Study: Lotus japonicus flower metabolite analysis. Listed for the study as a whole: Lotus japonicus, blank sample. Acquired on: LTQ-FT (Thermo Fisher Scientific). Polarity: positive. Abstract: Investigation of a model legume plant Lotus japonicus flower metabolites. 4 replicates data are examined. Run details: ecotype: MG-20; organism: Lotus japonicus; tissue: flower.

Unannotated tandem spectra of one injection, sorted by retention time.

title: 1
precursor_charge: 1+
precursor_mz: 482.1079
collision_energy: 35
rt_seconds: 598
mz_array: [179.0183,308.0577,309.1930,353.0914,354.0859]
intensity_array: [15,100,9,62,6]

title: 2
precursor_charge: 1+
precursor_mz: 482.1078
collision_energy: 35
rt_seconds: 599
mz_array: [179.0547,308.0681,309.1722,353.0216,354.1053,407.1218]
intensity_array: [15,100,8,64,5,4]

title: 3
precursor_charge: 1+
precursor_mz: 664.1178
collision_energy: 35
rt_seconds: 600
mz_array: [232.0579,523.9777,525.0851,541.9142,542.9222]
intensity_array: [6,90,15,100,14]

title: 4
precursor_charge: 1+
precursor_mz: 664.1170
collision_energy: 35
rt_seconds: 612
mz_array: [523.9994,525.0043,541.9327,542.9651]
intensity_array: [82,11,100,11]

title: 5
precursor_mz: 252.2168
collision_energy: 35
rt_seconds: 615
mz_array: [175.0118,207.1053,208.0852,235.0212]
intensity_array: [4,100,8,4]

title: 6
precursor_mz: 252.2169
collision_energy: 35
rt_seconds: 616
mz_array: [207.0952,208.1312,232.9386,235.1898]
intensity_array: [100,8,5,7]

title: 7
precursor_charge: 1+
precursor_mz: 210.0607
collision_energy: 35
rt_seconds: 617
mz_array: [174.9348,192.8385,193.8619]
intensity_array: [10,100,5]

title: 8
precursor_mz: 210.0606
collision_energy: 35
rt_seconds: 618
mz_array: [174.9535,192.8873,194.0032]
intensity_array: [9,100,5]

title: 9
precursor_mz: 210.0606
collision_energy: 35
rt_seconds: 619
mz_array: [174.9212,192.8718,193.9959]
intensity_array: [9,100,5]

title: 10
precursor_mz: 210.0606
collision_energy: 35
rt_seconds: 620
mz_array: [174.9844,192.8716,193.9011]
intensity_array: [9,100,5]

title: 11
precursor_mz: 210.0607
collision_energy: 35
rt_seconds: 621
mz_array: [174.9632,192.8380,193.9155]
intensity_array: [9,100,4]

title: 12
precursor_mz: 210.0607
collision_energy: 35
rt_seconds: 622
mz_array: [174.9509,192.8485,193.8900]
intensity_array: [10,100,7]

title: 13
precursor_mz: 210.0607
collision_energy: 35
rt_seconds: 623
mz_array: [174.9032,192.9124,193.8983]
intensity_array: [11,100,5]

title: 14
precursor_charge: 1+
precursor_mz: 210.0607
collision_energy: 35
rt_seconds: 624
mz_array: [174.9473,192.8927,193.9734]
intensity_array: [9,100,5]

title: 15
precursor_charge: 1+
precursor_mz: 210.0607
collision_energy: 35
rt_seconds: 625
mz_array: [174.9260,192.9036,194.0234]
intensity_array: [10,100,6]

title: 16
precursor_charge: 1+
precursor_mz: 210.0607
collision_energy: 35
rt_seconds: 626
mz_array: [174.9828,192.8963,194.0084]
intensity_array: [9,100,4]

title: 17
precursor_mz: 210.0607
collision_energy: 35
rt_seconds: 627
mz_array: [174.9817,192.8847,193.8800]
intensity_array: [9,100,5]

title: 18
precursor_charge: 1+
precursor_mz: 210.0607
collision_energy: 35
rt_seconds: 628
mz_array: [175.0530,192.8920,194.0168]
intensity_array: [8,100,5]

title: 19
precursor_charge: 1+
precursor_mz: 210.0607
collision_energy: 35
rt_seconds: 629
mz_array: [174.9946,192.9245,194.0174]
intensity_array: [9,100,5]

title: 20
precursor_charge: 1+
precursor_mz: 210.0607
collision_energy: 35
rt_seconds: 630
mz_array: [174.9384,192.9312,193.9086]
intensity_array: [9,100,4]

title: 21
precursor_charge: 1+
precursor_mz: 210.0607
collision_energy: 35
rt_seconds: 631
mz_array: [174.9191,192.8869,193.9618]
intensity_array: [9,100,6]

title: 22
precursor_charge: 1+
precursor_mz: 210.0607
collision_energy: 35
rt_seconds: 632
mz_array: [174.9591,192.8896,193.9109]
intensity_array: [9,100,5]

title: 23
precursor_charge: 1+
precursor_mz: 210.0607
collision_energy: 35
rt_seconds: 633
mz_array: [174.9398,192.8872,194.0351]
intensity_array: [10,100,4]

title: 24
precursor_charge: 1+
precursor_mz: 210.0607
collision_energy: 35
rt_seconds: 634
mz_array: [174.9300,192.8885,194.0155]
intensity_array: [9,100,4]

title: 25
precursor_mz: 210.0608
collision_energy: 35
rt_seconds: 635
mz_array: [174.9493,192.8414,193.9355]
intensity_array: [9,100,6]

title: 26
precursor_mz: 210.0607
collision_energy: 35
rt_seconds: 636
mz_array: [174.9692,192.8655,194.0112]
intensity_array: [10,100,5]

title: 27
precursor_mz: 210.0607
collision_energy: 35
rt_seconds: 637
mz_array: [174.9074,192.8348,193.8431]
intensity_array: [10,100,5]

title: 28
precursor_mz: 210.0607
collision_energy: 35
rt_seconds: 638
mz_array: [174.9343,192.9018,194.0271]
intensity_array: [9,100,5]

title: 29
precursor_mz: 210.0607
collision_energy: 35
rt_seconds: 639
mz_array: [175.0126,192.8878]
intensity_array: [9,100]

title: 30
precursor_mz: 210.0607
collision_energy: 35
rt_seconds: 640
mz_array: [174.9569,192.8857,193.8980]
intensity_array: [9,100,5]

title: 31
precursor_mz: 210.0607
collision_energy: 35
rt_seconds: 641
mz_array: [174.9065,192.9078,194.0319]
intensity_array: [10,100,5]

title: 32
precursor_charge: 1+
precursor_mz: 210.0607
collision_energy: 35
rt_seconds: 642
mz_array: [175.0064,192.8501,193.9310]
intensity_array: [12,100,7]

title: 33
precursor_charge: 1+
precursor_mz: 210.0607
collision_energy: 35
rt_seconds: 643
mz_array: [174.9263,192.9106,193.9443]
intensity_array: [9,100,5]

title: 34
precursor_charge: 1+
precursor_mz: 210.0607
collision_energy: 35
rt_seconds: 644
mz_array: [174.9331,192.8901,194.0163]
intensity_array: [10,100,6]

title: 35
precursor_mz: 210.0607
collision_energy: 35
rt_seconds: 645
mz_array: [174.9319,192.8849,193.9865]
intensity_array: [10,100,5]

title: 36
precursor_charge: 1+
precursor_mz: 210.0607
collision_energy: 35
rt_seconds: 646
mz_array: [174.9353,192.9332,193.9530]
intensity_array: [9,100,6]

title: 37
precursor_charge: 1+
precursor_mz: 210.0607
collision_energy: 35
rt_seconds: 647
mz_array: [175.0058,192.8549,194.0096]
intensity_array: [10,100,6]

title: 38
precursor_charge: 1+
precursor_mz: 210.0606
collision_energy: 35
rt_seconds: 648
mz_array: [174.9490,192.8914,193.9726]
intensity_array: [9,100,5]

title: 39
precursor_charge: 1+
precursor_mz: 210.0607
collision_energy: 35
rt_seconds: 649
mz_array: [175.0439,192.8764,193.8891]
intensity_array: [9,100,5]

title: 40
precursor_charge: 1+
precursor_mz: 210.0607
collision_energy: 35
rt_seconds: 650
mz_array: [174.9539,192.8963,193.8988]
intensity_array: [9,100,4]

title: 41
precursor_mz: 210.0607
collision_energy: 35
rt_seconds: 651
mz_array: [174.9337,192.9006,193.9567]
intensity_array: [9,100,6]

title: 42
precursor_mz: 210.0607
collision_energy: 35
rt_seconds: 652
mz_array: [174.9117,192.8746,193.9424]
intensity_array: [10,100,4]

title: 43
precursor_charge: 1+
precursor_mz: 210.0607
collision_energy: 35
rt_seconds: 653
mz_array: [174.9830,192.8360,193.9275]
intensity_array: [10,100,6]

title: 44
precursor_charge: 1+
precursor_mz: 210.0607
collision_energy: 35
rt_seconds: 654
mz_array: [174.9037,192.8641,194.0281]
intensity_array: [9,100,5]

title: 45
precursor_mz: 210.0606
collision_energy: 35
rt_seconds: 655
mz_array: [174.9891,192.9169,193.9504]
intensity_array: [8,100,6]

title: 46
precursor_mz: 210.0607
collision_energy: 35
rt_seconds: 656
mz_array: [174.9575,192.8672,193.9057]
intensity_array: [10,100,5]

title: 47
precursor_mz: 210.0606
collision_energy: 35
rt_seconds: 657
mz_array: [174.9684,192.8734,194.0144]
intensity_array: [10,100,5]

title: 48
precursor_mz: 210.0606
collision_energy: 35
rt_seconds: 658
mz_array: [174.9330,192.8861,193.9131]
intensity_array: [9,100,6]

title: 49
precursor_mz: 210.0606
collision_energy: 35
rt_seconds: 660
mz_array: [174.9822,192.9370]
intensity_array: [9,100]

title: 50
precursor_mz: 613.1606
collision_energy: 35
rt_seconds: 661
mz_array: [355.0870,356.0791,357.1645,419.0879,466.1268,484.0448,485.0974,595.0511,596.2399]
intensity_array: [100,15,4,8,5,100,15,25,4]

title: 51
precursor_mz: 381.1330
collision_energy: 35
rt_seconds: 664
mz_array: [202.0168,219.0415,220.0337]
intensity_array: [8,100,6]

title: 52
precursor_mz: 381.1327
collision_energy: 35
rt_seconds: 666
mz_array: [201.9883,218.9990,220.0934]
intensity_array: [9,100,7]

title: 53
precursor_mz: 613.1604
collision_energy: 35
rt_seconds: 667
mz_array: [355.1105,356.0921,357.1275,419.1035,466.1609,484.0652,485.0550,595.0976,596.2264]
intensity_array: [88,20,5,4,7,100,11,20,5]

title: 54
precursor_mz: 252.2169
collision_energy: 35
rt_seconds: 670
mz_array: [175.0224,207.0018,208.0972,235.0114]
intensity_array: [4,100,9,4]

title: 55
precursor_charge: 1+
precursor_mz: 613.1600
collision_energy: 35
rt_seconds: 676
mz_array: [355.0891,356.0921,409.1308,466.1866,484.0389,485.0782,595.0806,596.2262]
intensity_array: [92,12,5,5,100,11,22,5]

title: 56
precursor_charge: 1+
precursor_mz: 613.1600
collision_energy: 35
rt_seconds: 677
mz_array: [355.1149,356.1250,357.1066,466.1742,484.0321,485.1452,538.1630,595.0873,596.2097]
intensity_array: [83,14,4,5,100,15,4,25,6]

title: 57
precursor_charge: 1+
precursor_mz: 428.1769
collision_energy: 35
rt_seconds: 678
mz_array: [265.9613]
intensity_array: [100]

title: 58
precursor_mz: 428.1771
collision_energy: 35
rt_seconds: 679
mz_array: [266.0562]
intensity_array: [100]

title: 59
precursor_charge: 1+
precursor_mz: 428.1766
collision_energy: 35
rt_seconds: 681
mz_array: [265.9958]
intensity_array: [100]

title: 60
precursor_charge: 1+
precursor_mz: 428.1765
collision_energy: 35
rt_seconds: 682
mz_array: [266.0070]
intensity_array: [100]

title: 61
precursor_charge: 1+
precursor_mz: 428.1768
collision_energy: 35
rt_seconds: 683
mz_array: [265.9713]
intensity_array: [100]

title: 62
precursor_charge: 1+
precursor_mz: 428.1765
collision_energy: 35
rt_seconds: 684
mz_array: [265.9996]
intensity_array: [100]

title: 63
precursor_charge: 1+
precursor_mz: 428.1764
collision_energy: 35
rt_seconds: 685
mz_array: [265.9930]
intensity_array: [100]
